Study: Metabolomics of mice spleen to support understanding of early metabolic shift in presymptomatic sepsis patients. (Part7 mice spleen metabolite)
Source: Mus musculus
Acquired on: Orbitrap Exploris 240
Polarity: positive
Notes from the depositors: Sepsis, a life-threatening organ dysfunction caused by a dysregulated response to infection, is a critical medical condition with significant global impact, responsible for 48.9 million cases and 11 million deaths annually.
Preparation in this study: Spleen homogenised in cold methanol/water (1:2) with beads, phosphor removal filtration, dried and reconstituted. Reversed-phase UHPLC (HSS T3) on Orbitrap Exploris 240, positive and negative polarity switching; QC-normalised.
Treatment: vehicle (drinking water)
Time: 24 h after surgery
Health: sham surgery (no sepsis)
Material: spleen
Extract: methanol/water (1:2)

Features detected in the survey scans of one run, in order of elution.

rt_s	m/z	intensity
426	846.066	9.0e5
426	770.609	8.8e5
426	846.167	8.5e5
426	845.866	7.9e5
426	770.517	6.9e5
426	768.970	6.9e5
426	769.425	6.6e5
426	770.699	4.9e5
426	939.962	4.8e5
426	845.765	4.7e5
426	706.393	4.6e5
426	847.468	4.5e5
426	847.266	4.5e5
426	847.367	4.5e5
426	939.851	4.4e5
426	600.279	4.3e5
426	770.791	4.2e5
426	706.308	4.0e5
426	806.420	4.0e5
426	706.224	4.0e5
426	578.298	4.0e5
426	769.609	3.9e5
426	484.313	3.6e5
426	705.307	3.5e5
426	847.568	3.5e5
426	705.140	3.5e5
426	358.270	3.4e5
426	846.466	3.3e5
426	706.141	3.1e5
426	939.739	2.8e5
426	705.057	2.8e5
426	769.516	2.8e5
426	770.969	2.1e5
426	933.274	2.0e5
426	511.328	8.7e5
426	88.022	8.0e5
426	285.131	3.9e5
426	806.168	3.4e5
426	846.366	3.1e5
426	777.898	2.9e5
427	721.423	5.6e5
427	774.055	3.4e5
427	777.729	2.6e5
428	344.254	2.0e6
428	852.442	1.5e6
428	682.356	1.1e6
428	682.556	1.0e6
428	533.341	8.2e5
428	682.155	7.0e5
428	366.236	6.8e5
428	682.757	5.5e5
428	568.798	3.9e5
428	700.863	3.8e5
428	682.958	3.4e5
428	213.160	3.1e5
428	306.155	2.7e5
428	184.133	2.6e5
428	858.190	2.5e5
428	343.137	2.4e5
428	627.688	1.2e6
428	219.138	8.1e5
428	335.134	5.9e5
428	301.162	4.8e5
428	277.141	2.9e5
428	269.136	2.8e5
429	768.226	1.9e6
429	921.870	1.8e6
429	922.070	1.5e6
429	921.669	1.2e6
429	229.227	1.0e6
429	904.463	8.3e5
429	555.354	8.3e5
429	922.469	6.5e5
429	552.843	6.4e5
429	373.090	5.6e5
429	366.176	5.4e5
429	780.442	5.3e5
429	229.143	5.2e5
429	780.233	4.7e5
429	241.141	4.5e5
429	780.065	3.4e5
429	794.947	2.6e5
429	780.942	2.2e5
430	768.727	1.5e6
430	922.271	1.1e6
430	753.720	1.1e6
430	332.197	1.0e6
430	753.887	9.6e5
430	768.058	8.6e5
430	577.367	7.5e5
430	904.263	6.7e5
430	904.663	6.1e5
430	904.864	5.6e5
430	754.222	5.4e5
430	173.117	5.3e5
430	107.085	5.1e5
430	109.101	4.8e5
430	921.469	4.4e5
430	169.122	3.8e5
430	936.278	3.6e5
430	195.099	3.6e5
430	780.190	3.2e5
430	186.149	2.7e5
430	81.070	2.4e5
430	936.076	2.3e5
430	187.133	2.0e5
430	536.342	1.3e6
430	811.249	8.1e5
430	223.130	6.0e5
430	151.112	6.0e5
430	973.096	5.4e5
430	614.838	4.3e5
430	321.131	3.8e5
430	904.062	3.4e5
430	973.699	3.3e5
430	845.451	2.8e5
430	168.138	2.5e5
430	163.075	2.4e5
430	973.898	2.3e5
431	599.380	6.5e5
431	695.500	6.5e5
431	973.297	6.0e5
431	973.498	5.1e5
431	811.082	5.0e5
431	695.356	4.8e5
431	695.787	4.6e5
431	695.644	3.7e5
431	378.239	3.7e5
431	796.743	3.1e5
431	796.576	2.9e5
431	956.092	2.8e5
431	955.891	2.5e5
431	695.931	2.3e5
431	683.211	2.2e5
431	956.293	2.1e5
431	955.689	2.1e5
432	726.094	4.7e5
432	805.682	4.6e5
432	621.393	4.3e5
432	805.431	3.6e5
432	644.747	3.0e5
432	644.948	2.5e5
432	782.422	5.9e5
432	228.149	3.5e5
433	273.167	6.7e5
433	472.302	5.9e5
433	117.091	3.3e5
433	643.406	3.3e5
433	207.159	3.1e5
433	434.275	2.2e5
434	331.142	9.9e5
434	810.417	4.7e5
434	665.420	3.9e5
434	233.115	3.8e5
434	177.112	1.3e6
434	327.170	1.2e6
434	103.039	1.2e6
434	199.094	9.4e5
434	121.049	4.5e5
434	101.060	4.4e5
434	637.429	3.0e5
434	687.433	2.8e5
434	235.154	2.1e5
435	155.047	1.4e6
435	332.197	1.2e6
435	127.015	6.1e5
435	354.179	5.8e5
435	366.181	5.0e5
436	664.031	4.0e5
436	88.022	1.2e6
436	179.107	9.7e5
436	179.961	6.8e5
436	181.071	4.6e5
436	163.061	4.1e5
436	189.037	3.3e5
436	133.065	3.0e5
436	193.122	2.5e5
437	231.207	2.2e6
437	211.094	1.2e6
437	223.130	1.0e6
437	151.112	9.9e5
437	133.101	6.5e5
437	203.128	6.2e5
437	123.117	5.3e5
437	189.112	5.3e5
437	202.144	5.3e5
437	171.102	5.0e5
437	651.871	4.6e5
437	93.070	4.6e5
437	142.123	2.9e5
437	168.138	2.1e5
437	200.107	2.0e5
438	725.380	7.6e5
438	225.043	5.7e5
438	842.254	5.0e5
438	183.102	4.4e5
438	834.689	4.2e5
438	314.850	2.2e5
438	204.105	1.1e6
438	842.052	7.5e5
438	841.852	5.3e5
438	842.454	5.3e5
438	227.091	5.1e5
438	701.709	3.5e5
438	701.878	3.2e5
438	320.170	3.2e5
438	756.745	2.9e5
438	289.122	2.8e5
439	195.138	3.6e5
439	756.910	2.5e5
439	648.925	2.0e5
440	101.096	1.8e6
440	172.133	1.7e6
440	227.125	1.7e6
440	185.115	1.0e6
440	155.107	9.0e5
440	195.099	6.4e5
440	83.086	6.4e5
440	173.117	4.3e5
440	154.123	2.9e5
440	137.096	2.1e5
440	187.133	2.0e5
440	213.160	5.9e5
441	129.091	7.1e5
441	213.149	2.7e5
442	651.367	2.2e6
442	186.149	5.5e5
442	87.044	2.2e5
443	89.071	1.6e6
443	177.127	8.5e5
443	779.999	6.2e5
443	90.977	2.7e5
444	207.159	1.5e6
444	183.138	1.1e6
444	151.096	5.1e5
444	341.244	4.8e5
444	779.798	3.3e5
444	304.894	2.6e5
444	261.127	1.9e6
444	95.086	1.1e6
444	201.149	6.1e5
444	119.086	3.9e5
445	654.756	8.5e5
445	88.076	4.1e5
446	828.388	2.0e6
446	862.821	1.7e6
446	798.525	1.5e6
446	767.287	1.1e6
446	479.321	8.3e5
446	767.728	7.8e5
446	798.600	7.4e5
446	796.334	2.3e6
446	796.605	2.1e6
446	739.597	2.0e6
446	900.202	1.9e6
446	767.915	1.9e6
446	796.681	1.8e6
446	829.188	1.8e6
446	862.737	1.7e6
446	862.904	1.7e6
446	355.136	1.7e6
446	767.840	1.6e6
446	766.840	1.5e6
446	941.165	1.4e6
446	739.847	1.3e6
446	828.146	1.3e6
446	767.766	1.1e6
446	862.694	1.1e6
446	766.803	6.4e5
446	828.948	5.8e5
447	828.185	2.0e6
447	828.427	1.9e6
447	739.669	1.5e6
447	900.113	1.4e6
447	900.290	1.4e6
447	862.946	1.4e6
447	940.934	1.2e6
447	850.654	1.2e6
447	900.420	1.2e6
447	830.347	1.1e6
447	799.291	1.1e6
447	739.705	9.4e5
447	850.788	8.9e5
447	798.373	8.7e5
447	798.065	8.3e5
447	767.323	7.9e5
447	769.062	6.7e5
447	941.072	6.0e5
447	766.878	2.1e6
447	814.440	2.0e6
447	651.753	2.0e6
447	202.078	1.9e6
447	862.652	1.4e6
447	739.524	1.4e6
447	739.561	1.1e6
447	652.555	9.8e5
447	769.020	7.7e5
447	941.122	7.5e5
447	203.086	5.7e5
447	832.988	5.7e5
448	309.227	1.4e6
449	457.339	2.2e6
449	642.698	2.1e6
449	771.438	1.4e6
449	643.199	7.1e5
449	167.107	4.5e5
450	642.531	2.2e6
450	771.237	2.1e6
450	563.510	2.0e6
450	709.130	1.4e6
450	770.635	8.7e5
451	965.494	1.5e6
451	717.114	1.0e6
451	945.169	9.6e5
451	856.467	9.5e5
451	563.711	9.4e5
451	78.155	9.2e5
451	716.863	8.5e5
451	708.878	8.1e5
451	78.238	7.3e5
451	965.242	8.7e5
451	772.798	4.9e5
452	293.196	4.8e5
453	88.022	5.1e5
453	170.118	3.0e5
453	211.133	2.3e5
453	212.164	1.2e6
454	236.072	1.8e6
454	158.027	1.8e6
455	197.151	7.5e5
455	109.065	5.7e5
455	83.086	4.7e5
455	151.112	3.7e5
455	214.180	2.0e6
455	287.149	1.9e6
455	347.170	9.7e5
455	268.188	8.8e5
455	236.162	8.4e5
455	891.824	6.0e5
455	892.157	4.1e5
455	215.164	2.4e5
456	728.443	3.7e5
456	227.127	2.6e5
456	179.143	2.5e5
457	207.138	2.0e6
457	247.130	7.6e5
457	417.265	5.9e5
457	203.128	1.1e6
457	216.196	8.4e5
457	439.278	6.8e5
457	669.369	5.8e5
457	225.110	4.9e5
457	238.178	4.8e5
457	217.143	3.5e5
457	213.149	2.8e5
458	181.122	9.4e5
458	461.291	8.0e5
458	483.304	7.5e5
458	669.620	4.6e5
458	123.080	2.2e5
459	505.317	9.5e5
459	527.330	8.9e5
459	549.343	6.4e5
459	683.545	1.4e6
459	205.143	1.3e6
459	381.254	1.2e6
459	683.378	9.6e5
459	820.053	6.6e5
459	571.357	5.3e5
460	820.253	8.2e5
460	819.852	7.3e5
460	241.141	7.1e5
460	683.879	6.5e5
460	186.149	6.3e5
460	683.212	4.5e5
460	187.133	4.2e5
460	223.132	3.3e5
460	137.096	2.8e5
460	311.183	2.3e5
460	271.190	2.3e5
460	173.117	2.2e5
461	257.222	1.3e6
461	315.134	7.4e5
461	144.138	6.9e5
461	337.116	6.5e5
461	367.269	5.5e5
461	201.148	3.6e5
461	169.122	3.0e5
461	536.406	2.2e5
461	256.191	2.1e5
461	163.075	1.0e6
461	384.296	6.9e5
461	239.127	3.5e5
461	261.110	3.3e5
461	153.127	2.2e5
462	322.915	2.2e5
462	104.963	2.1e5
463	259.238	1.8e6
463	217.122	9.4e5
463	267.196	5.9e5
